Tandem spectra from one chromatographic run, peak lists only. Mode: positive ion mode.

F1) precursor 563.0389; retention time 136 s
MZ 108.0481 | rel 4
MZ 128.0466 | rel 3
MZ 156.0150 | rel 3
MZ 168.0388 | rel 3
MZ 199.9550 | rel 3
MZ 211.0864 | rel 3
MZ 214.0100 | rel 3
MZ 271.0224 | rel 7
MZ 293.0137 | rel 100
MZ 293.2136 | rel 3
MZ 294.0163 | rel 14
MZ 295.0053 | rel 10
MZ 296.9872 | rel 3
MZ 311.0242 | rel 4
MZ 312.0333 | rel 5
MZ 345.0006 | rel 4
MZ 351.1674 | rel 3
MZ 352.0482 | rel 3
MZ 363.0119 | rel 7
MZ 443.7719 | rel 3
MZ 475.0104 | rel 3
MZ 489.0781 | rel 4

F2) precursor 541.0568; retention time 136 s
MZ 108.0442 | rel 4
MZ 143.1499 | rel 5
MZ 156.0132 | rel 29
MZ 157.0085 | rel 4
MZ 270.9937 | rel 4
MZ 271.0307 | rel 100
MZ 271.9968 | rel 4
MZ 272.0310 | rel 6
MZ 272.1335 | rel 4
MZ 272.9186 | rel 3
MZ 273.0333 | rel 11
MZ 274.0285 | rel 6
MZ 285.0759 | rel 3
MZ 337.1159 | rel 4
MZ 344.9966 | rel 4
MZ 363.0171 | rel 4
MZ 380.9344 | rel 3
MZ 403.0992 | rel 3
MZ 438.5114 | rel 3
MZ 444.7738 | rel 3
MZ 514.9379 | rel 3
MZ 519.0540 | rel 4

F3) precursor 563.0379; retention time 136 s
MZ 156.0118 | rel 6
MZ 195.9686 | rel 3
MZ 227.0858 | rel 4
MZ 235.0735 | rel 3
MZ 255.9479 | rel 3
MZ 271.0343 | rel 4
MZ 287.0999 | rel 5
MZ 288.9312 | rel 3
MZ 293.0123 | rel 100
MZ 294.0181 | rel 16
MZ 295.0154 | rel 20
MZ 311.0293 | rel 6
MZ 336.0610 | rel 3
MZ 345.0148 | rel 3
MZ 363.0108 | rel 9
MZ 364.0046 | rel 5
MZ 419.0698 | rel 3
MZ 423.5017 | rel 4
MZ 437.9874 | rel 3
MZ 516.2153 | rel 4
MZ 517.6581 | rel 3
MZ 520.1533 | rel 3

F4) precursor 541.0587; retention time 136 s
MZ 116.0280 | rel 7
MZ 156.0102 | rel 65
MZ 157.0143 | rel 7
MZ 187.0335 | rel 6
MZ 204.9991 | rel 6
MZ 231.9970 | rel 6
MZ 235.9802 | rel 10
MZ 269.1065 | rel 10
MZ 271.0279 | rel 100
MZ 272.0367 | rel 21
MZ 273.0273 | rel 13
MZ 285.1055 | rel 6
MZ 324.0493 | rel 7
MZ 344.9584 | rel 9
MZ 344.9973 | rel 7
MZ 363.0005 | rel 10
MZ 379.0987 | rel 7
MZ 412.4136 | rel 9
MZ 473.1656 | rel 7
MZ 486.2979 | rel 7
MZ 512.9697 | rel 8
MZ 521.2181 | rel 7

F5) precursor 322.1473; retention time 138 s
MZ 78.0391 | rel 5
MZ 81.8947 | rel 3
MZ 85.0621 | rel 3
MZ 102.0397 | rel 4
MZ 103.0226 | rel 7
MZ 114.0533 | rel 9
MZ 115.0586 | rel 3
MZ 120.0326 | rel 5
MZ 120.0488 | rel 17
MZ 121.0511 | rel 5
MZ 133.0430 | rel 3
MZ 145.0333 | rel 3
MZ 149.0712 | rel 11
MZ 156.0594 | rel 4
MZ 174.0589 | rel 5
MZ 176.0420 | rel 4
MZ 191.0834 | rel 100
MZ 192.0874 | rel 8
MZ 285.7203 | rel 4
MZ 303.1370 | rel 40
MZ 304.1424 | rel 4
MZ 307.2417 | rel 3

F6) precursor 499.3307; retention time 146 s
MZ 129.1373 | rel 9
MZ 154.1013 | rel 4
MZ 155.1168 | rel 7
MZ 166.0927 | rel 5
MZ 225.0901 | rel 6
MZ 226.0937 | rel 7
MZ 253.0889 | rel 4
MZ 254.0933 | rel 7
MZ 318.9549 | rel 4
MZ 331.3895 | rel 4
MZ 366.1847 | rel 4
MZ 369.0878 | rel 5
MZ 423.6793 | rel 3
MZ 453.2430 | rel 4
MZ 467.2676 | rel 14
MZ 468.2793 | rel 6
MZ 480.2700 | rel 4
MZ 495.9029 | rel 4
MZ 496.2280 | rel 7
MZ 496.3010 | rel 100
MZ 497.3056 | rel 38
MZ 499.3294 | rel 14

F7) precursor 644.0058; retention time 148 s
MZ 123.1166 | rel 11
MZ 132.0727 | rel 10
MZ 140.0575 | rel 11
MZ 149.0614 | rel 9
MZ 196.0439 | rel 11
MZ 342.9909 | rel 9
MZ 418.8990 | rel 10
MZ 441.0869 | rel 11
MZ 456.3540 | rel 11
MZ 456.9715 | rel 10
MZ 464.0959 | rel 9
MZ 483.9774 | rel 11
MZ 499.0298 | rel 9
MZ 521.0102 | rel 10
MZ 568.5080 | rel 10
MZ 574.7045 | rel 15
MZ 575.1895 | rel 12
MZ 627.2183 | rel 9
MZ 628.2805 | rel 10
MZ 639.5677 | rel 9
MZ 641.2623 | rel 11
MZ 644.0114 | rel 100

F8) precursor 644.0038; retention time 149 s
MZ 161.0942 | rel 6
MZ 169.0653 | rel 7
MZ 177.0534 | rel 6
MZ 187.1085 | rel 6
MZ 210.0793 | rel 6
MZ 264.0689 | rel 6
MZ 267.9049 | rel 7
MZ 365.4161 | rel 7
MZ 402.1602 | rel 6
MZ 469.3321 | rel 8
MZ 472.2219 | rel 8
MZ 501.3091 | rel 7
MZ 501.7724 | rel 8
MZ 523.4160 | rel 6
MZ 526.4068 | rel 6
MZ 531.4484 | rel 7
MZ 542.7234 | rel 6
MZ 548.1262 | rel 7
MZ 583.9252 | rel 7
MZ 640.9941 | rel 10
MZ 641.0861 | rel 7
MZ 644.0099 | rel 100

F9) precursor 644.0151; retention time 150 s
MZ 130.0767 | rel 7
MZ 175.1169 | rel 8
MZ 231.1384 | rel 7
MZ 237.0509 | rel 9
MZ 289.9587 | rel 9
MZ 322.9238 | rel 8
MZ 324.0896 | rel 7
MZ 328.0627 | rel 7
MZ 369.9558 | rel 9
MZ 385.7071 | rel 8
MZ 394.1971 | rel 7
MZ 413.0354 | rel 11
MZ 439.6855 | rel 8
MZ 449.0459 | rel 8
MZ 495.3398 | rel 9
MZ 504.5875 | rel 8
MZ 514.1486 | rel 9
MZ 519.5150 | rel 8
MZ 555.9880 | rel 7
MZ 565.5916 | rel 7
MZ 613.3947 | rel 8
MZ 644.0110 | rel 100

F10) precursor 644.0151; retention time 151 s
MZ 185.0893 | rel 7
MZ 236.1410 | rel 7
MZ 346.1892 | rel 7
MZ 386.0157 | rel 8
MZ 412.1861 | rel 7
MZ 448.9375 | rel 7
MZ 452.9152 | rel 7
MZ 458.2625 | rel 8
MZ 464.0662 | rel 10
MZ 464.1111 | rel 11
MZ 487.5510 | rel 7
MZ 498.8234 | rel 7
MZ 511.7926 | rel 7
MZ 528.8993 | rel 8
MZ 542.4983 | rel 12
MZ 567.4285 | rel 7
MZ 570.5146 | rel 8
MZ 570.9833 | rel 7
MZ 599.5099 | rel 9
MZ 602.0277 | rel 12
MZ 622.0390 | rel 9
MZ 644.0126 | rel 100

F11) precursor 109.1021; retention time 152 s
MZ 81.0716 | rel 7
MZ 87.0045 | rel 35
MZ 96.0097 | rel 14
MZ 109.1013 | rel 100

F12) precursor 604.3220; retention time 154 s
MZ 162.0917 | rel 14
MZ 180.0943 | rel 14
MZ 192.1508 | rel 10
MZ 234.1275 | rel 15
MZ 275.1761 | rel 15
MZ 338.9178 | rel 10
MZ 349.9634 | rel 11
MZ 351.9190 | rel 10
MZ 362.0394 | rel 11
MZ 367.0461 | rel 11
MZ 377.0469 | rel 11
MZ 425.2489 | rel 12
MZ 467.0275 | rel 12
MZ 508.9366 | rel 15
MZ 520.2789 | rel 32
MZ 521.2762 | rel 16
MZ 550.2863 | rel 13
MZ 551.2878 | rel 12
MZ 568.0413 | rel 10
MZ 568.2974 | rel 12
MZ 586.3082 | rel 12
MZ 604.3192 | rel 100

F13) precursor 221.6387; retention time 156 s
MZ 105.0297 | rel 3
MZ 107.0488 | rel 100
MZ 108.0456 | rel 5
MZ 121.0662 | rel 10
MZ 128.0646 | rel 5
MZ 134.9459 | rel 3
MZ 140.0320 | rel 3
MZ 149.0144 | rel 3
MZ 149.0621 | rel 3
MZ 159.9717 | rel 2
MZ 178.1263 | rel 4
MZ 188.1097 | rel 3
MZ 195.0381 | rel 3
MZ 206.0393 | rel 5
MZ 206.0821 | rel 3
MZ 206.1170 | rel 62
MZ 207.1207 | rel 10
MZ 208.1217 | rel 8
MZ 209.1036 | rel 3
MZ 209.1213 | rel 4
MZ 211.0289 | rel 5
MZ 217.0764 | rel 4

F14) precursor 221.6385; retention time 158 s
MZ 81.0708 | rel 3
MZ 107.0499 | rel 100
MZ 108.0515 | rel 18
MZ 109.0573 | rel 3
MZ 119.0789 | rel 4
MZ 121.0651 | rel 11
MZ 123.0739 | rel 2
MZ 124.0782 | rel 2
MZ 130.1224 | rel 2
MZ 139.0356 | rel 4
MZ 139.0997 | rel 3
MZ 147.0935 | rel 4
MZ 150.0602 | rel 2
MZ 171.1490 | rel 3
MZ 185.0349 | rel 3
MZ 192.0975 | rel 2
MZ 197.9502 | rel 3
MZ 198.9743 | rel 2
MZ 199.0613 | rel 2
MZ 206.1169 | rel 37
MZ 207.1228 | rel 3
MZ 215.0260 | rel 3

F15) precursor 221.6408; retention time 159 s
MZ 88.9525 | rel 6
MZ 90.9772 | rel 5
MZ 101.9575 | rel 5
MZ 105.0492 | rel 5
MZ 107.0503 | rel 100
MZ 108.0540 | rel 13
MZ 109.0569 | rel 6
MZ 124.0746 | rel 6
MZ 148.0508 | rel 5
MZ 149.0655 | rel 4
MZ 152.9510 | rel 4
MZ 168.0682 | rel 6
MZ 198.0326 | rel 5
MZ 204.1136 | rel 6
MZ 206.1171 | rel 42
MZ 213.0934 | rel 5
MZ 216.9770 | rel 4
MZ 220.0966 | rel 5

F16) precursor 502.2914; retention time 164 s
MZ 137.0606 | rel 26
MZ 182.0828 | rel 6
MZ 182.9558 | rel 6
MZ 184.0568 | rel 8
MZ 207.0720 | rel 7
MZ 235.1423 | rel 8
MZ 236.1272 | rel 80
MZ 237.1315 | rel 13
MZ 281.0175 | rel 6
MZ 304.0473 | rel 6
MZ 306.2146 | rel 8
MZ 306.9008 | rel 7
MZ 307.2063 | rel 16
MZ 324.2221 | rel 10
MZ 374.6538 | rel 6
MZ 382.0461 | rel 7
MZ 420.0257 | rel 8
MZ 427.9649 | rel 6
MZ 432.3512 | rel 7
MZ 478.1773 | rel 8
MZ 482.6868 | rel 7
MZ 502.2847 | rel 100

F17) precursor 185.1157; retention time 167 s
MZ 75.0283 | rel 6
MZ 84.9578 | rel 7
MZ 97.9899 | rel 6
MZ 100.1122 | rel 7
MZ 113.1310 | rel 10
MZ 127.0357 | rel 5
MZ 144.0691 | rel 6
MZ 152.0348 | rel 10
MZ 160.9761 | rel 8
MZ 163.1138 | rel 15
MZ 166.9489 | rel 8
MZ 169.0830 | rel 9
MZ 173.9659 | rel 7
MZ 181.1292 | rel 8
MZ 181.9517 | rel 7
MZ 182.1253 | rel 8
MZ 185.1146 | rel 100

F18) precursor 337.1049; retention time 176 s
MZ 121.0645 | rel 1
MZ 122.0579 | rel 1
MZ 127.0755 | rel 1
MZ 136.0738 | rel 5
MZ 163.0612 | rel 1
MZ 164.0751 | rel 4
MZ 165.0755 | rel 2
MZ 182.0802 | rel 14
MZ 187.0036 | rel 1
MZ 217.9696 | rel 1
MZ 245.1305 | rel 1
MZ 248.8717 | rel 1
MZ 266.1587 | rel 1
MZ 275.0774 | rel 1
MZ 282.0504 | rel 1
MZ 286.9700 | rel 2
MZ 292.1386 | rel 2
MZ 293.9890 | rel 1
MZ 297.8214 | rel 2
MZ 310.9099 | rel 1
MZ 335.2164 | rel 2
MZ 337.1052 | rel 100

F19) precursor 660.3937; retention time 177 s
MZ 159.0809 | rel 8
MZ 185.0908 | rel 11
MZ 203.1036 | rel 6
MZ 228.1357 | rel 6
MZ 260.1196 | rel 6
MZ 280.0157 | rel 6
MZ 298.1749 | rel 12
MZ 299.1375 | rel 9
MZ 327.2036 | rel 6
MZ 328.1454 | rel 6
MZ 358.1732 | rel 7
MZ 373.2026 | rel 8
MZ 394.2099 | rel 6
MZ 447.3058 | rel 6
MZ 471.4645 | rel 7
MZ 529.2974 | rel 12
MZ 544.0295 | rel 6
MZ 560.4801 | rel 7
MZ 579.7974 | rel 7
MZ 614.7535 | rel 8
MZ 658.3666 | rel 6
MZ 660.3938 | rel 100

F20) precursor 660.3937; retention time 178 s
MZ 86.0982 | rel 7
MZ 157.0824 | rel 4
MZ 185.0935 | rel 12
MZ 186.0948 | rel 5
MZ 186.1243 | rel 10
MZ 187.1358 | rel 4
MZ 197.0919 | rel 5
MZ 203.1019 | rel 7
MZ 214.1180 | rel 14
MZ 228.0986 | rel 5
MZ 228.1350 | rel 7
MZ 298.1747 | rel 8
MZ 299.1321 | rel 4
MZ 299.2061 | rel 8
MZ 337.1087 | rel 5
MZ 373.2067 | rel 5
MZ 430.2285 | rel 7
MZ 501.3039 | rel 7
MZ 510.8962 | rel 5
MZ 529.2922 | rel 12
MZ 658.3638 | rel 5
MZ 660.3928 | rel 100

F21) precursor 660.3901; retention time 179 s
MZ 130.0802 | rel 5
MZ 171.1148 | rel 4
MZ 175.1050 | rel 11
MZ 181.1018 | rel 5
MZ 185.0896 | rel 9
MZ 298.1747 | rel 4
MZ 299.2089 | rel 8
MZ 303.1529 | rel 4
MZ 329.1838 | rel 5
MZ 373.2114 | rel 7
MZ 384.2553 | rel 4
MZ 402.2513 | rel 8
MZ 412.2142 | rel 5
MZ 430.2358 | rel 5
MZ 446.1182 | rel 4
MZ 458.2907 | rel 7
MZ 529.2947 | rel 17
MZ 531.0499 | rel 4
MZ 557.3551 | rel 9
MZ 566.0934 | rel 4
MZ 641.0109 | rel 6
MZ 660.3892 | rel 100

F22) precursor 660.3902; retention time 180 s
MZ 91.0519 | rel 7
MZ 137.0581 | rel 6
MZ 157.0987 | rel 8
MZ 175.1086 | rel 11
MZ 185.0921 | rel 22
MZ 201.1271 | rel 8
MZ 228.1373 | rel 8
MZ 232.1306 | rel 8
MZ 327.2133 | rel 9
MZ 373.1719 | rel 11
MZ 398.4149 | rel 6
MZ 443.5300 | rel 7
MZ 484.2198 | rel 8
MZ 495.2188 | rel 7
MZ 500.3394 | rel 6
MZ 501.3026 | rel 7
MZ 529.3034 | rel 17
MZ 544.5365 | rel 6
MZ 554.9849 | rel 6
MZ 577.5183 | rel 8
MZ 657.2421 | rel 6
MZ 660.3933 | rel 100

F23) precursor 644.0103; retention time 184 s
MZ 129.1008 | rel 8
MZ 152.0727 | rel 10
MZ 213.1432 | rel 6
MZ 248.0856 | rel 7
MZ 281.1466 | rel 7
MZ 284.9240 | rel 7
MZ 376.2364 | rel 7
MZ 379.3239 | rel 7
MZ 380.3373 | rel 8
MZ 425.1801 | rel 11
MZ 429.2399 | rel 8
MZ 453.7725 | rel 9
MZ 501.9808 | rel 8
MZ 502.9619 | rel 8
MZ 535.7180 | rel 7
MZ 547.0334 | rel 7
MZ 548.3689 | rel 8
MZ 575.0574 | rel 7
MZ 588.1077 | rel 14
MZ 598.2717 | rel 7
MZ 639.2581 | rel 8
MZ 644.0111 | rel 100

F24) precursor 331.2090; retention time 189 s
MZ 86.0955 | rel 7
MZ 105.0348 | rel 6
MZ 107.0500 | rel 6
MZ 116.9249 | rel 10
MZ 129.0988 | rel 7
MZ 136.0596 | rel 6
MZ 147.1195 | rel 6
MZ 149.0576 | rel 60
MZ 158.9969 | rel 6
MZ 167.1189 | rel 8
MZ 182.9220 | rel 6
MZ 187.1119 | rel 8
MZ 249.0661 | rel 10
MZ 261.1205 | rel 8
MZ 264.0216 | rel 8
MZ 273.0227 | rel 10
MZ 277.0793 | rel 7
MZ 290.8762 | rel 8
MZ 312.1406 | rel 7
MZ 313.1779 | rel 10
MZ 329.1005 | rel 12
MZ 331.2091 | rel 100

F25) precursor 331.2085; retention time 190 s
MZ 86.0971 | rel 2
MZ 139.0875 | rel 2
MZ 147.0720 | rel 3
MZ 149.0605 | rel 11
MZ 150.0656 | rel 2
MZ 164.0334 | rel 4
MZ 177.0063 | rel 2
MZ 191.0921 | rel 2
MZ 204.0493 | rel 2
MZ 219.0139 | rel 2
MZ 221.0581 | rel 4
MZ 247.0290 | rel 2
MZ 252.1465 | rel 2
MZ 271.0410 | rel 2
MZ 271.1226 | rel 3
MZ 273.0725 | rel 2
MZ 284.9349 | rel 2
MZ 288.0834 | rel 3
MZ 314.9961 | rel 3
MZ 329.1405 | rel 2
MZ 329.1947 | rel 17
MZ 331.2087 | rel 100

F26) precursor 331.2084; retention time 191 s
MZ 80.9521 | rel 1
MZ 107.0890 | rel 2
MZ 110.0660 | rel 2
MZ 124.0725 | rel 2
MZ 149.0606 | rel 21
MZ 191.1081 | rel 2
MZ 194.0821 | rel 2
MZ 199.0399 | rel 2
MZ 208.0739 | rel 2
MZ 208.1255 | rel 2
MZ 249.7155 | rel 2
MZ 250.0567 | rel 2
MZ 253.0255 | rel 2
MZ 255.1081 | rel 2
MZ 273.1724 | rel 2
MZ 310.0263 | rel 2
MZ 310.9788 | rel 2
MZ 316.9666 | rel 3
MZ 320.0869 | rel 2
MZ 328.9317 | rel 2
MZ 329.1899 | rel 13
MZ 331.2078 | rel 100

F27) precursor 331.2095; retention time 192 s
MZ 100.0756 | rel 2
MZ 103.0533 | rel 2
MZ 116.9972 | rel 1
MZ 149.0595 | rel 13
MZ 161.0117 | rel 1
MZ 173.8774 | rel 2
MZ 216.1080 | rel 2
MZ 242.0803 | rel 2
MZ 295.1449 | rel 2
MZ 297.0722 | rel 1
MZ 298.0771 | rel 2
MZ 301.9812 | rel 1
MZ 304.1134 | rel 2
MZ 308.0638 | rel 1
MZ 308.6982 | rel 2
MZ 309.0424 | rel 2
MZ 310.7046 | rel 2
MZ 313.1779 | rel 2
MZ 314.9474 | rel 2
MZ 329.1496 | rel 3
MZ 329.1919 | rel 12
MZ 331.2077 | rel 100

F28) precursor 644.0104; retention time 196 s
MZ 250.1450 | rel 10
MZ 308.2830 | rel 10
MZ 312.3879 | rel 10
MZ 324.0003 | rel 8
MZ 345.4115 | rel 8
MZ 355.9789 | rel 16
MZ 370.9459 | rel 9
MZ 386.1802 | rel 11
MZ 413.9893 | rel 8
MZ 455.8856 | rel 7
MZ 465.0579 | rel 8
MZ 477.7322 | rel 10
MZ 512.6567 | rel 8
MZ 515.5574 | rel 12
MZ 544.3585 | rel 8
MZ 555.5524 | rel 8
MZ 556.6313 | rel 9
MZ 563.7142 | rel 9
MZ 564.7100 | rel 8
MZ 578.3821 | rel 10
MZ 642.3494 | rel 8
MZ 644.0146 | rel 100

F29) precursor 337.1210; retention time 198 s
MZ 132.1041 | rel 29
MZ 134.0133 | rel 17
MZ 172.1045 | rel 20
MZ 184.0137 | rel 27
MZ 200.0884 | rel 17
MZ 224.0972 | rel 21
MZ 228.0818 | rel 17
MZ 228.1205 | rel 24
MZ 230.1407 | rel 19
MZ 241.1006 | rel 16
MZ 243.1180 | rel 32
MZ 257.1284 | rel 100
MZ 261.1006 | rel 24
MZ 263.0632 | rel 17
MZ 269.0656 | rel 19
MZ 281.0320 | rel 28
MZ 291.0495 | rel 25
MZ 303.1284 | rel 45
MZ 307.9977 | rel 29
MZ 312.9123 | rel 21
MZ 320.7619 | rel 23
MZ 327.6851 | rel 19

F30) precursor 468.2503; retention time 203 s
MZ 121.1001 | rel 9
MZ 156.0872 | rel 11
MZ 171.0222 | rel 10
MZ 211.1218 | rel 17
MZ 248.0971 | rel 9
MZ 285.1628 | rel 10
MZ 304.1622 | rel 12
MZ 308.8516 | rel 9
MZ 343.1579 | rel 18
MZ 344.1235 | rel 17
MZ 344.1729 | rel 100
MZ 345.1791 | rel 19
MZ 359.9066 | rel 11
MZ 371.4062 | rel 15
MZ 382.4602 | rel 9
MZ 397.1881 | rel 12
MZ 429.6722 | rel 10
MZ 455.1955 | rel 9
MZ 461.1113 | rel 9
MZ 466.2285 | rel 15
MZ 466.2928 | rel 9
MZ 468.2514 | rel 58

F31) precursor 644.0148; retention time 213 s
MZ 130.8915 | rel 9
MZ 149.0653 | rel 9
MZ 184.0944 | rel 13
MZ 206.0506 | rel 9
MZ 216.1187 | rel 12
MZ 263.7565 | rel 8
MZ 288.9164 | rel 9
MZ 301.0875 | rel 10
MZ 303.1806 | rel 8
MZ 329.1188 | rel 9
MZ 332.1048 | rel 12
MZ 415.0945 | rel 9
MZ 458.0233 | rel 8
MZ 472.7006 | rel 8
MZ 478.1235 | rel 8
MZ 540.9931 | rel 12
MZ 590.0244 | rel 8
MZ 594.0181 | rel 10
MZ 595.1151 | rel 8
MZ 603.6888 | rel 9
MZ 641.3627 | rel 10
MZ 644.0119 | rel 100

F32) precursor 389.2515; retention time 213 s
MZ 99.9891 | rel 4
MZ 137.0494 | rel 4
MZ 181.0471 | rel 4
MZ 209.0443 | rel 5
MZ 233.0631 | rel 4
MZ 237.0589 | rel 5
MZ 255.0161 | rel 4
MZ 260.9048 | rel 4
MZ 297.1047 | rel 7
MZ 303.1841 | rel 5
MZ 307.1039 | rel 6
MZ 310.0855 | rel 4
MZ 324.0956 | rel 4
MZ 325.1068 | rel 18
MZ 326.0801 | rel 5
MZ 344.1318 | rel 5
MZ 344.9405 | rel 4
MZ 360.1993 | rel 4
MZ 371.0280 | rel 5
MZ 383.4635 | rel 4
MZ 387.1817 | rel 12
MZ 389.2498 | rel 100

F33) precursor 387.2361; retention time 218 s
MZ 105.0712 | rel 11
MZ 147.0453 | rel 10
MZ 158.0836 | rel 10
MZ 159.1149 | rel 11
MZ 161.1033 | rel 11
MZ 167.0801 | rel 12
MZ 195.1179 | rel 16
MZ 211.1487 | rel 16
MZ 225.1678 | rel 14
MZ 245.1632 | rel 12
MZ 247.1637 | rel 10
MZ 273.1202 | rel 10
MZ 299.1981 | rel 16
MZ 317.2315 | rel 15
MZ 324.1398 | rel 11
MZ 335.2380 | rel 12
MZ 345.3777 | rel 13
MZ 353.2456 | rel 48
MZ 355.2630 | rel 10
MZ 371.2612 | rel 73
MZ 372.2657 | rel 12
MZ 387.2381 | rel 100

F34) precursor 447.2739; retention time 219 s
MZ 132.9899 | rel 13
MZ 134.1030 | rel 13
MZ 153.0669 | rel 9
MZ 161.0552 | rel 8
MZ 161.0978 | rel 10
MZ 234.1224 | rel 9
MZ 269.1908 | rel 9
MZ 293.2112 | rel 9
MZ 317.1263 | rel 8
MZ 325.6969 | rel 9
MZ 341.1281 | rel 9
MZ 347.0893 | rel 10
MZ 354.9210 | rel 8
MZ 380.8257 | rel 11
MZ 395.2986 | rel 9
MZ 407.0602 | rel 10
MZ 427.1700 | rel 11
MZ 430.3282 | rel 16
MZ 431.3320 | rel 10
MZ 444.7876 | rel 9
MZ 445.3030 | rel 9
MZ 447.2747 | rel 100

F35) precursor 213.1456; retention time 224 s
MZ 84.9590 | rel 5
MZ 121.1083 | rel 9
MZ 125.9853 | rel 4
MZ 137.1325 | rel 5
MZ 143.9937 | rel 6
MZ 151.9282 | rel 3
MZ 162.0110 | rel 7
MZ 170.9584 | rel 3
MZ 177.0022 | rel 4
MZ 180.1000 | rel 4
MZ 190.0512 | rel 5
MZ 190.0662 | rel 7
MZ 196.0312 | rel 7
MZ 199.9749 | rel 6
MZ 213.1447 | rel 100

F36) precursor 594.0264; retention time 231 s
MZ 133.0880 | rel 1
MZ 155.0981 | rel 1
MZ 164.0701 | rel 6
MZ 210.1116 | rel 1
MZ 211.1250 | rel 3
MZ 226.1451 | rel 1
MZ 239.1699 | rel 2
MZ 253.1376 | rel 1
MZ 265.1379 | rel 1
MZ 269.1245 | rel 2
MZ 283.1482 | rel 3
MZ 343.1650 | rel 100
MZ 344.1684 | rel 32
MZ 345.1706 | rel 4
MZ 346.1795 | rel 1
MZ 466.2361 | rel 3
MZ 467.2406 | rel 5
MZ 468.2463 | rel 2
MZ 591.2681 | rel 6
MZ 591.3174 | rel 62
MZ 592.2347 | rel 1
MZ 592.3195 | rel 27

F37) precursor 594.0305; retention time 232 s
MZ 136.0609 | rel 1
MZ 136.0751 | rel 1
MZ 164.0703 | rel 4
MZ 211.1213 | rel 3
MZ 221.1074 | rel 1
MZ 225.1344 | rel 2
MZ 239.1529 | rel 3
MZ 283.1383 | rel 1
MZ 284.1483 | rel 1
MZ 343.0600 | rel 2
MZ 343.1658 | rel 100
MZ 344.1691 | rel 26
MZ 345.1739 | rel 4
MZ 438.1998 | rel 1
MZ 452.2106 | rel 2
MZ 466.2040 | rel 2
MZ 466.2371 | rel 6
MZ 467.2376 | rel 4
MZ 468.2402 | rel 2
MZ 591.2596 | rel 4
MZ 591.3189 | rel 51
MZ 592.3234 | rel 30

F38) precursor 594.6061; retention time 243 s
MZ 89.0587 | rel 9
MZ 133.0854 | rel 11
MZ 146.0950 | rel 6
MZ 164.0725 | rel 6
MZ 177.1110 | rel 10
MZ 210.1154 | rel 4
MZ 281.1040 | rel 5
MZ 283.1387 | rel 7
MZ 285.1596 | rel 6
MZ 343.1649 | rel 100
MZ 344.1690 | rel 29
MZ 345.1721 | rel 9
MZ 413.2351 | rel 9
MZ 431.2494 | rel 10
MZ 466.2333 | rel 8
MZ 467.2379 | rel 11
MZ 493.1943 | rel 7
MZ 512.2064 | rel 7
MZ 529.2102 | rel 6
MZ 531.2137 | rel 5
MZ 591.3129 | rel 39
MZ 592.3206 | rel 37

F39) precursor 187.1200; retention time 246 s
MZ 91.9564 | rel 6
MZ 97.9938 | rel 7
MZ 102.9705 | rel 6
MZ 135.1024 | rel 5
MZ 144.9917 | rel 5
MZ 145.1005 | rel 7
MZ 145.9313 | rel 6
MZ 148.0696 | rel 5
MZ 163.1121 | rel 14
MZ 164.1147 | rel 7
MZ 166.0425 | rel 8
MZ 175.0654 | rel 7
MZ 181.9504 | rel 9
MZ 187.1190 | rel 100

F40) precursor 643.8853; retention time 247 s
MZ 89.0645 | rel 14
MZ 124.0797 | rel 19
MZ 133.0863 | rel 100
MZ 146.0936 | rel 12
MZ 155.0969 | rel 18
MZ 167.1022 | rel 9
MZ 177.1107 | rel 39
MZ 180.1001 | rel 24
MZ 203.1442 | rel 9
MZ 208.1262 | rel 9
MZ 219.1185 | rel 8
MZ 221.1375 | rel 33
MZ 232.1290 | rel 8
MZ 240.1322 | rel 8
MZ 265.1608 | rel 14
MZ 288.1844 | rel 9
MZ 303.1777 | rel 16
MZ 306.9200 | rel 8
MZ 411.0371 | rel 9
MZ 450.2153 | rel 9
MZ 473.7976 | rel 10
MZ 642.3215 | rel 8

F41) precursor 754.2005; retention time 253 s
MZ 80.0558 | rel 36
MZ 89.0605 | rel 66
MZ 102.0682 | rel 31
MZ 124.0831 | rel 54
MZ 131.0699 | rel 24
MZ 133.0851 | rel 100
MZ 155.0962 | rel 20
MZ 161.1223 | rel 12
MZ 177.1136 | rel 24
MZ 178.1127 | rel 14
MZ 199.1251 | rel 18
MZ 221.1392 | rel 58
MZ 243.1526 | rel 19
MZ 265.1686 | rel 13
MZ 287.1665 | rel 16
MZ 287.6816 | rel 13
MZ 287.8488 | rel 13
MZ 309.6948 | rel 20
MZ 347.0640 | rel 12
MZ 551.2961 | rel 13
MZ 653.4034 | rel 15
MZ 714.9081 | rel 16

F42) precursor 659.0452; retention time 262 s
MZ 80.0542 | rel 16
MZ 89.0600 | rel 57
MZ 124.0794 | rel 32
MZ 133.0846 | rel 100
MZ 144.0748 | rel 33
MZ 146.0928 | rel 23
MZ 155.0957 | rel 12
MZ 165.0879 | rel 14
MZ 166.0875 | rel 14
MZ 168.1003 | rel 10
MZ 177.1103 | rel 43
MZ 188.1007 | rel 16
MZ 199.1219 | rel 17
MZ 210.1153 | rel 19
MZ 221.1364 | rel 37
MZ 232.1284 | rel 15
MZ 235.7897 | rel 10
MZ 279.8130 | rel 10
MZ 287.1650 | rel 11
MZ 309.1818 | rel 11
MZ 657.1947 | rel 12
MZ 657.3654 | rel 18

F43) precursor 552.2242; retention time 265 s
MZ 89.0593 | rel 20
MZ 102.0666 | rel 16
MZ 133.0839 | rel 19
MZ 155.1004 | rel 8
MZ 177.1118 | rel 12
MZ 190.1192 | rel 11
MZ 269.1058 | rel 8
MZ 395.2170 | rel 8
MZ 411.2102 | rel 7
MZ 413.2319 | rel 33
MZ 414.2383 | rel 10
MZ 432.2458 | rel 10
MZ 449.2468 | rel 11
MZ 493.1892 | rel 32
MZ 494.1937 | rel 11
MZ 511.1960 | rel 41
MZ 512.1972 | rel 12
MZ 520.3884 | rel 6
MZ 529.2075 | rel 100
MZ 530.2144 | rel 30
MZ 531.2100 | rel 13
MZ 552.2277 | rel 7

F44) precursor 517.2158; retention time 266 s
MZ 80.0538 | rel 26
MZ 95.0846 | rel 10
MZ 102.0423 | rel 10
MZ 102.0679 | rel 10
MZ 124.0820 | rel 11
MZ 133.0869 | rel 14
MZ 142.9384 | rel 100
MZ 168.1004 | rel 9
MZ 177.1081 | rel 14
MZ 205.0769 | rel 10
MZ 217.1162 | rel 11
MZ 283.1524 | rel 10
MZ 291.3512 | rel 12
MZ 400.7397 | rel 10
MZ 431.2229 | rel 11
MZ 437.2567 | rel 11
MZ 447.6512 | rel 10
MZ 460.2610 | rel 10
MZ 502.8800 | rel 10
MZ 506.1034 | rel 9
MZ 515.2896 | rel 12
MZ 517.2160 | rel 62

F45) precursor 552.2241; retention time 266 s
MZ 89.0592 | rel 13
MZ 102.0659 | rel 7
MZ 124.0782 | rel 9
MZ 133.0852 | rel 11
MZ 159.1169 | rel 5
MZ 166.0899 | rel 9
MZ 177.1115 | rel 12
MZ 236.1177 | rel 4
MZ 251.0920 | rel 7
MZ 321.1479 | rel 4
MZ 349.0532 | rel 6
MZ 395.2185 | rel 16
MZ 413.2321 | rel 34
MZ 431.2409 | rel 18
MZ 432.2409 | rel 5
MZ 493.1891 | rel 13
MZ 511.1942 | rel 39
MZ 512.2000 | rel 12
MZ 523.0281 | rel 5
MZ 529.2078 | rel 100
MZ 530.2113 | rel 46
MZ 531.2039 | rel 16

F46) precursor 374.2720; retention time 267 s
MZ 95.0877 | rel 5
MZ 119.0834 | rel 5
MZ 131.0820 | rel 9
MZ 133.0975 | rel 11
MZ 135.1154 | rel 7
MZ 145.1013 | rel 5
MZ 147.1152 | rel 10
MZ 157.1003 | rel 5
MZ 159.1145 | rel 18
MZ 161.1349 | rel 12
MZ 163.1444 | rel 5
MZ 173.1317 | rel 7
MZ 199.1441 | rel 12
MZ 215.1808 | rel 5
MZ 241.1898 | rel 5
MZ 254.1841 | rel 5
MZ 319.2415 | rel 5
MZ 337.2491 | rel 8
MZ 355.1844 | rel 6
MZ 355.2605 | rel 100
MZ 356.2567 | rel 22
MZ 357.2717 | rel 11

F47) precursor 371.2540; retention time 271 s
MZ 133.0996 | rel 2
MZ 135.1157 | rel 2
MZ 145.1004 | rel 4
MZ 147.1129 | rel 2
MZ 157.0992 | rel 2
MZ 159.1163 | rel 4
MZ 169.0946 | rel 2
MZ 173.1317 | rel 2
MZ 183.1145 | rel 2
MZ 185.1302 | rel 2
MZ 197.1322 | rel 2
MZ 211.1432 | rel 2
MZ 229.1544 | rel 2
MZ 237.1598 | rel 3
MZ 253.1532 | rel 2
MZ 253.1894 | rel 2
MZ 259.1666 | rel 3
MZ 335.2325 | rel 3
MZ 353.2417 | rel 17
MZ 354.2458 | rel 7
MZ 355.2558 | rel 3
MZ 371.2533 | rel 100

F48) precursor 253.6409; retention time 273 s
MZ 95.0849 | rel 8
MZ 107.0890 | rel 12
MZ 129.0422 | rel 8
MZ 145.1023 | rel 11
MZ 147.0023 | rel 8
MZ 156.1049 | rel 9
MZ 161.0714 | rel 10
MZ 164.0791 | rel 10
MZ 170.0854 | rel 11
MZ 172.0703 | rel 8
MZ 177.0076 | rel 8
MZ 183.1195 | rel 9
MZ 205.1099 | rel 10
MZ 215.1143 | rel 22
MZ 223.1147 | rel 9
MZ 224.1205 | rel 22
MZ 224.8562 | rel 10
MZ 233.1246 | rel 50
MZ 241.1200 | rel 10
MZ 242.1314 | rel 100
MZ 244.1326 | rel 9
MZ 251.1406 | rel 13

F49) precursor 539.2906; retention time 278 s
MZ 98.0863 | rel 8
MZ 117.0867 | rel 10
MZ 166.9940 | rel 8
MZ 168.1086 | rel 10
MZ 185.1368 | rel 7
MZ 232.0994 | rel 7
MZ 233.1670 | rel 9
MZ 233.1932 | rel 11
MZ 269.2263 | rel 8
MZ 283.1772 | rel 7
MZ 423.3166 | rel 9
MZ 438.1945 | rel 8
MZ 441.3286 | rel 100
MZ 442.3318 | rel 34
MZ 443.3261 | rel 10
MZ 459.3451 | rel 24
MZ 460.2562 | rel 7
MZ 460.3461 | rel 8
MZ 519.2842 | rel 13
MZ 521.2787 | rel 7
MZ 524.4633 | rel 6
MZ 537.0241 | rel 7

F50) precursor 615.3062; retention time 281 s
MZ 133.0843 | rel 4
MZ 146.0545 | rel 8
MZ 154.9310 | rel 5
MZ 180.0975 | rel 14
MZ 190.0816 | rel 6
MZ 202.0829 | rel 40
MZ 203.0809 | rel 5
MZ 303.1667 | rel 9
MZ 313.1500 | rel 74
MZ 314.1465 | rel 14
MZ 325.1480 | rel 20
MZ 326.1468 | rel 4
MZ 347.1220 | rel 6
MZ 365.1406 | rel 4
MZ 366.1519 | rel 6
MZ 367.1719 | rel 4
MZ 413.2286 | rel 4
MZ 431.2323 | rel 4
MZ 490.2189 | rel 6
MZ 511.1964 | rel 7
MZ 571.2262 | rel 5
MZ 615.3068 | rel 100

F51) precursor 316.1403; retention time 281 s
MZ 109.0775 | rel 4
MZ 124.0752 | rel 24
MZ 129.1098 | rel 6
MZ 133.0703 | rel 5
MZ 138.0869 | rel 7
MZ 149.0589 | rel 68
MZ 156.1043 | rel 5
MZ 178.0556 | rel 7
MZ 180.0023 | rel 5
MZ 180.1007 | rel 100
MZ 196.0621 | rel 6
MZ 202.0719 | rel 6
MZ 204.0240 | rel 5
MZ 218.0847 | rel 5
MZ 222.0419 | rel 19
MZ 224.0596 | rel 9
MZ 240.0529 | rel 20
MZ 258.0561 | rel 9
MZ 303.1258 | rel 5
MZ 303.1672 | rel 36
MZ 304.1147 | rel 5
MZ 316.1400 | rel 13

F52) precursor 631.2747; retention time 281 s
MZ 180.1044 | rel 6
MZ 222.0406 | rel 19
MZ 240.0496 | rel 15
MZ 254.0730 | rel 7
MZ 258.0645 | rel 8
MZ 272.0810 | rel 7
MZ 329.1126 | rel 10
MZ 330.1096 | rel 6
MZ 347.0961 | rel 8
MZ 347.1260 | rel 19
MZ 365.1314 | rel 35
MZ 366.1358 | rel 8
MZ 377.1385 | rel 10
MZ 399.1153 | rel 7
MZ 400.1273 | rel 21
MZ 452.1807 | rel 14
MZ 508.2202 | rel 13
MZ 524.1851 | rel 8
MZ 587.2866 | rel 10
MZ 624.2674 | rel 9
MZ 629.2769 | rel 9
MZ 631.2726 | rel 100

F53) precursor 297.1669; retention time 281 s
MZ 85.0281 | rel 11
MZ 120.0812 | rel 18
MZ 122.1049 | rel 8
MZ 124.0723 | rel 21
MZ 125.0830 | rel 34
MZ 126.0902 | rel 43
MZ 131.0714 | rel 50
MZ 132.0856 | rel 10
MZ 138.0900 | rel 8
MZ 148.0737 | rel 9
MZ 154.0740 | rel 86
MZ 155.1071 | rel 8
MZ 163.0770 | rel 7
MZ 166.0855 | rel 100
MZ 167.0871 | rel 10
MZ 169.0708 | rel 7
MZ 179.0934 | rel 19
MZ 180.0997 | rel 72
MZ 197.0990 | rel 12
MZ 235.1286 | rel 44
MZ 271.1382 | rel 8
MZ 291.1679 | rel 9

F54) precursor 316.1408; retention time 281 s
MZ 105.0317 | rel 11
MZ 124.0765 | rel 19
MZ 138.0860 | rel 6
MZ 149.0567 | rel 27
MZ 150.0600 | rel 5
MZ 165.0675 | rel 5
MZ 166.0836 | rel 9
MZ 179.0839 | rel 6
MZ 180.0342 | rel 5
MZ 180.1001 | rel 100
MZ 181.1018 | rel 14
MZ 196.0659 | rel 11
MZ 198.0072 | rel 5
MZ 204.0305 | rel 10
MZ 214.0700 | rel 8
MZ 222.0427 | rel 21
MZ 224.0583 | rel 8
MZ 240.0518 | rel 25
MZ 258.0634 | rel 20
MZ 303.1263 | rel 6
MZ 303.1653 | rel 55
MZ 304.1715 | rel 7

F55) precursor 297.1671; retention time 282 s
MZ 120.0811 | rel 5
MZ 124.0741 | rel 14
MZ 125.0826 | rel 27
MZ 126.0907 | rel 34
MZ 131.0730 | rel 16
MZ 137.0548 | rel 4
MZ 138.0943 | rel 11
MZ 140.0766 | rel 5
MZ 154.0740 | rel 55
MZ 163.0784 | rel 9
MZ 164.0692 | rel 8
MZ 166.0844 | rel 100
MZ 172.0844 | rel 10
MZ 179.0903 | rel 8
MZ 180.0991 | rel 60
MZ 211.1232 | rel 5
MZ 225.1284 | rel 9
MZ 235.1275 | rel 24
MZ 283.1408 | rel 5
MZ 285.1248 | rel 4
MZ 291.1647 | rel 17
MZ 293.1380 | rel 5

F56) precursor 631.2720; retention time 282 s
MZ 175.1461 | rel 12
MZ 195.1339 | rel 12
MZ 222.1118 | rel 8
MZ 254.0633 | rel 11
MZ 347.1253 | rel 38
MZ 357.2747 | rel 100
MZ 358.2781 | rel 30
MZ 359.1178 | rel 10
MZ 365.1354 | rel 25
MZ 366.1458 | rel 12
MZ 369.1424 | rel 12
MZ 377.1453 | rel 8
MZ 413.2281 | rel 23
MZ 414.2380 | rel 12
MZ 431.2446 | rel 33
MZ 432.2507 | rel 8
MZ 449.2491 | rel 28
MZ 450.2560 | rel 10
MZ 467.2626 | rel 8
MZ 506.1768 | rel 8
MZ 508.1323 | rel 9
MZ 631.2689 | rel 79

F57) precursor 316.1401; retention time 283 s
MZ 96.0803 | rel 7
MZ 104.9935 | rel 6
MZ 105.0339 | rel 11
MZ 120.0780 | rel 9
MZ 124.0740 | rel 20
MZ 134.0919 | rel 10
MZ 149.0578 | rel 100
MZ 166.0850 | rel 19
MZ 180.0472 | rel 6
MZ 180.1005 | rel 97
MZ 181.1030 | rel 14
MZ 223.0472 | rel 7
MZ 240.0506 | rel 25
MZ 256.0873 | rel 7
MZ 258.0584 | rel 38
MZ 260.1793 | rel 6
MZ 266.1505 | rel 6
MZ 284.1306 | rel 6
MZ 297.2340 | rel 6
MZ 303.1708 | rel 42
MZ 304.6821 | rel 6
MZ 316.1444 | rel 14

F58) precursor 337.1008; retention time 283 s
MZ 124.0762 | rel 3
MZ 134.0946 | rel 4
MZ 148.0076 | rel 2
MZ 178.0480 | rel 4
MZ 180.1005 | rel 39
MZ 181.1078 | rel 4
MZ 196.0629 | rel 6
MZ 208.0243 | rel 2
MZ 214.0694 | rel 4
MZ 222.0455 | rel 6
MZ 228.0500 | rel 4
MZ 240.0523 | rel 14
MZ 241.0617 | rel 3
MZ 246.1505 | rel 2
MZ 258.0629 | rel 3
MZ 299.1436 | rel 2
MZ 303.1678 | rel 24
MZ 304.1340 | rel 3
MZ 304.1705 | rel 11
MZ 313.1222 | rel 3
MZ 316.1370 | rel 26
MZ 337.1008 | rel 100

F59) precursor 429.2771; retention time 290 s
MZ 77.0198 | rel 11
MZ 101.0599 | rel 8
MZ 129.0659 | rel 8
MZ 145.0069 | rel 10
MZ 158.9972 | rel 9
MZ 159.1022 | rel 9
MZ 175.0969 | rel 10
MZ 199.1519 | rel 12
MZ 214.0028 | rel 8
MZ 226.9173 | rel 9
MZ 297.9241 | rel 12
MZ 305.2189 | rel 9
MZ 311.1978 | rel 8
MZ 340.6734 | rel 10
MZ 367.1898 | rel 12
MZ 367.3018 | rel 17
MZ 368.9248 | rel 10
MZ 399.1534 | rel 11
MZ 413.3022 | rel 9
MZ 415.2747 | rel 8
MZ 427.3395 | rel 8
MZ 429.2754 | rel 100

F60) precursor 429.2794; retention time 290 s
MZ 107.0816 | rel 10
MZ 119.0306 | rel 7
MZ 159.1197 | rel 12
MZ 160.1136 | rel 6
MZ 173.0925 | rel 9
MZ 174.9632 | rel 8
MZ 182.9850 | rel 6
MZ 195.0258 | rel 10
MZ 211.1459 | rel 9
MZ 213.1642 | rel 8
MZ 214.9179 | rel 7
MZ 254.1934 | rel 7
MZ 277.0435 | rel 6
MZ 325.2155 | rel 8
MZ 337.2412 | rel 9
MZ 355.2585 | rel 9
MZ 391.2838 | rel 7
MZ 411.2853 | rel 8
MZ 413.2999 | rel 56
MZ 414.0233 | rel 7
MZ 414.2928 | rel 12
MZ 429.2779 | rel 100

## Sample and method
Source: Homo sapiens
Mass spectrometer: impact
Extract: ethanol-water (9:1)
Time: day 6
Material: feces
Clinical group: healthy
Method: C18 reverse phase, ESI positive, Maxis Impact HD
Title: Malawi Legume Study
